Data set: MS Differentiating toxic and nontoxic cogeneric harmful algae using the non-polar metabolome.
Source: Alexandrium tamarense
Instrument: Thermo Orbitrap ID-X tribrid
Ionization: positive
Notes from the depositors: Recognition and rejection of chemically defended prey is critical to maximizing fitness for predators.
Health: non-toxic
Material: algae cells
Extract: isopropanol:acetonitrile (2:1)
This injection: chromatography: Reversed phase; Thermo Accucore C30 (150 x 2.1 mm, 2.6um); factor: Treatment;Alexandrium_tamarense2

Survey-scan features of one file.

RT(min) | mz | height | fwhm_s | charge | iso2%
5.88 | 507.525 | 7.3e5 | 6 | 1 | -
5.88 | 575.503 | 6.7e5 | 4 | 1 | -
5.94 | 636.556 | 2.6e6 | 4 | 1 | 10
5.94 | 436.342 | 1.3e6 | 44 | 1 | -
5.98 | 762.603 | 1.4e6 | 5 | 1 | 14
5.99 | 958.771 | 2.1e6 | 5 | 1 | 23
5.99 | 888.693 | 1.5e6 | 6 | 1 | 17
5.99 | 972.786 | 1.3e6 | 4 | 1 | 24
5.99 | 916.724 | 1.1e6 | 4 | 1 | 15
6.02 | 660.556 | 2.3e6 | 6 | 1 | 8
6.04 | 351.253 | 4.1e6 | 4 | 1 | -
6.04 | 1280.075 | 3.2e6 | 4 | 1 | 49
6.05 | 1275.120 | 7.8e5 | 4 | 1 | 46
6.05 | 259.206 | 6.7e5 | 4 | 1 | -
6.07 | 943.663 | 8.5e5 | 6 | 1 | 21
6.08 | 614.514 | 2.9e6 | 6 | 1 | 9
6.08 | 1008.786 | 2.8e6 | 6 | 1 | 27
6.08 | 938.708 | 2.6e6 | 6 | 1 | 17
6.08 | 1022.802 | 1.8e6 | 6 | 1 | 27
6.08 | 966.739 | 1.5e6 | 6 | 1 | 20
6.08 | 619.470 | 6.9e5 | 5 | 1 | -
6.09 | 642.546 | 1.5e6 | 7 | 1 | 13
6.09 | 684.593 | 6.9e5 | 12 | - | -
6.12 | 615.496 | 8.0e5 | 5 | 1 | -
6.13 | 610.541 | 1.8e6 | 5 | 1 | -
6.15 | 584.525 | 1.2e6 | 4 | 1 | -
6.15 | 589.480 | 7.8e5 | 4 | 1 | -
6.15 | 590.548 | 6.7e5 | 5 | 1 | -
6.17 | 832.606 | 2.3e6 | 5 | 1 | 12
6.18 | 820.606 | 7.4e5 | 5 | 1 | 15
6.19 | 666.687 | 2.6e6 | 4 | 1 | 11
6.19 | 652.672 | 3.5e6 | 4 | 1 | 8
6.19 | 565.567 | 3.4e6 | 4 | 1 | 8
6.19 | 610.625 | 1.3e6 | 4 | 1 | -
6.19 | 808.609 | 9.2e5 | 5 | 1 | -
6.20 | 636.556 | 1.7e6 | 6 | 1 | 13
6.20 | 878.687 | 7.4e5 | 7 | 1 | -
6.22 | 566.514 | 1.5e6 | 5 | 1 | 7
6.22 | 594.546 | 1.5e6 | 5 | 1 | 8
6.22 | 760.609 | 1.0e6 | 5 | 1 | 52
6.22 | 549.488 | 9.7e5 | 4 | 1 | -
6.22 | 830.687 | 9.4e5 | 4 | 1 | 18
6.22 | 636.593 | 7.7e5 | 4 | 1 | -
6.22 | 571.470 | 7.5e5 | 4 | 1 | -
6.25 | 736.588 | 1.1e6 | 5 | 1 | 13
6.27 | 413.266 | 7.3e5 | 42 | - | -
6.29 | 1060.818 | 8.6e5 | 5 | 1 | 29
6.29 | 784.666 | 7.8e5 | 7 | 1 | 13
6.30 | 990.739 | 7.8e5 | 5 | 1 | 22
6.30 | 1184.870 | 6.9e5 | 4 | 1 | 33
6.32 | 943.498 | 2.2e6 | 4 | 1 | 40
6.32 | 914.708 | 1.8e6 | 4 | 1 | -
6.32 | 880.703 | 1.7e6 | 5 | 1 | 18
6.32 | 998.802 | 1.3e6 | 4 | 1 | 37
6.32 | 942.739 | 1.1e6 | 6 | 1 | 28
6.32 | 925.488 | 8.6e5 | 4 | 1 | 41
6.33 | 712.588 | 2.7e6 | 5 | 1 | 8
6.33 | 908.755 | 2.6e6 | 4 | 1 | 16
6.33 | 984.786 | 2.4e6 | 4 | 1 | 19
6.33 | 838.677 | 1.9e6 | 4 | 1 | 17
6.33 | 810.625 | 1.9e6 | 4 | 1 | 16
6.33 | 894.718 | 1.0e6 | 4 | 1 | 19
6.33 | 866.708 | 8.8e5 | 4 | 1 | 19
6.33 | 843.632 | 7.8e5 | 4 | 1 | -
6.34 | 644.561 | 2.6e6 | 8 | 1 | 10
6.34 | 922.771 | 1.5e6 | 4 | 1 | 19
6.35 | 714.603 | 2.4e6 | 5 | 1 | 15
6.35 | 900.729 | 2.0e6 | 4 | 1 | 20
6.35 | 836.640 | 8.5e5 | 4 | 1 | -
6.35 | 940.724 | 8.2e5 | 4 | 1 | -
6.35 | 906.718 | 8.1e5 | 6 | 1 | 17
6.35 | 1360.065 | 7.4e5 | 4 | 1 | 49
6.36 | 938.708 | 1.2e6 | 5 | 1 | -
6.36 | 1008.786 | 1.0e6 | 4 | 1 | -
6.36 | 1010.802 | 1.0e6 | 4 | 1 | 24
6.38 | 747.625 | 1.9e6 | 5 | 1 | 14
6.38 | 955.771 | 8.2e5 | 4 | 1 | 22
6.39 | 964.724 | 7.1e5 | 8 | - | -
6.40 | 660.556 | 2.4e6 | 5 | 1 | 13
6.40 | 1166.787 | 7.0e5 | 4 | 1 | 32
6.41 | 672.593 | 2.9e6 | 4 | 1 | 11
6.41 | 906.661 | 9.9e5 | 4 | 1 | 18
6.41 | 1022.744 | 6.7e5 | 14 | - | -
6.41 | 883.585 | 6.7e5 | 3 | 1 | -
6.42 | 866.630 | 7.0e5 | 4 | 1 | -
6.42 | 850.656 | 6.9e5 | 6 | 1 | -
6.42 | 1092.738 | 4.3e6 | 3 | 1 | 24
6.42 | 911.745 | 4.1e6 | 4 | 1 | 24
6.42 | 952.703 | 1.0e6 | 5 | 1 | -
6.42 | 788.661 | 7.4e5 | 4 | 1 | -
6.43 | 762.709 | 1.3e6 | 3 | 1 | 18
6.43 | 857.648 | 8.2e5 | 3 | 1 | -
6.44 | 697.586 | 3.2e6 | 4 | 1 | 10
6.44 | 852.692 | 1.4e6 | 4 | 1 | 16
6.44 | 720.662 | 1.3e6 | 4 | 1 | 22
6.44 | 859.252 | 1.1e6 | 3 | 1 | 53
6.44 | 746.677 | 6.9e5 | 3 | 1 | -
6.44 | 788.724 | 6.8e5 | 3 | 1 | -
6.45 | 723.601 | 1.7e6 | 3 | 1 | 14
6.45 | 878.708 | 8.4e5 | 3 | 1 | -
